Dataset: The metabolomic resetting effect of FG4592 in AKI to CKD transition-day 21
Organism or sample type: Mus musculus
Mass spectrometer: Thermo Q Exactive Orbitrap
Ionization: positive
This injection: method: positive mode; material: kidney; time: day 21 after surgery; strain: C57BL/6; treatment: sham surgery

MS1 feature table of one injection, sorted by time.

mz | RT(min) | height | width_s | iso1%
122.1 | 2.95 | 1.9e5 | 16 | -
171.1 | 2.98 | 1.8e6 | 7 | 9
128.1 | 2.98 | 1.5e6 | 20 | -
264.1 | 2.98 | 7.4e5 | 6 | -
99.1 | 2.98 | 4.2e5 | 22 | -
115.1 | 2.98 | 2.1e5 | 13 | -
198.2 | 2.98 | 1.9e5 | 10 | -
188.1 | 2.98 | 1.8e5 | 54 | -
138.0 | 3.00 | 1.9e6 | 9 | -
150.1 | 3.00 | 4.0e5 | 14 | -
117.1 | 3.00 | 2.3e5 | 13 | -
112.1 | 3.00 | 2.3e5 | 18 | -
179.1 | 3.00 | 2.2e5 | 10 | -
113.0 | 3.02 | 1.9e6 | 10 | -
159.0 | 3.02 | 1.6e6 | 6 | -
156.0 | 3.02 | 8.7e5 | 12 | -
114.1 | 3.02 | 7.1e5 | 12 | -
158.1 | 3.02 | 4.5e5 | 27 | -
202.2 | 3.02 | 4.4e5 | 12 | -
125.1 | 3.02 | 3.0e5 | 6 | -
155.1 | 3.02 | 2.8e5 | 61 | -
100.1 | 3.02 | 1.8e5 | 25 | -
221.1 | 3.05 | 4.0e5 | 10 | -
295.2 | 3.05 | 2.8e5 | 21 | -
400.2 | 3.05 | 2.6e5 | 10 | -
141.1 | 3.05 | 1.8e5 | 19 | -
160.0 | 3.07 | 9.3e5 | 12 | -
317.1 | 3.07 | 3.0e5 | 19 | -
232.0 | 3.07 | 2.0e5 | 15 | -
123.1 | 3.10 | 3.3e6 | 7 | -
410.3 | 3.10 | 2.3e6 | 13 | 26
101.1 | 3.10 | 1.6e6 | 10 | -
114.0 | 3.10 | 1.2e6 | 6 | -
282.1 | 3.10 | 7.3e5 | 12 | 17
166.1 | 3.10 | 6.0e5 | 19 | -
151.1 | 3.10 | 4.6e5 | 7 | -
231.2 | 3.10 | 3.8e5 | 10 | -
121.1 | 3.10 | 2.9e5 | 9 | -
168.1 | 3.10 | 2.3e5 | 12 | -
143.1 | 3.10 | 2.1e5 | 23 | -
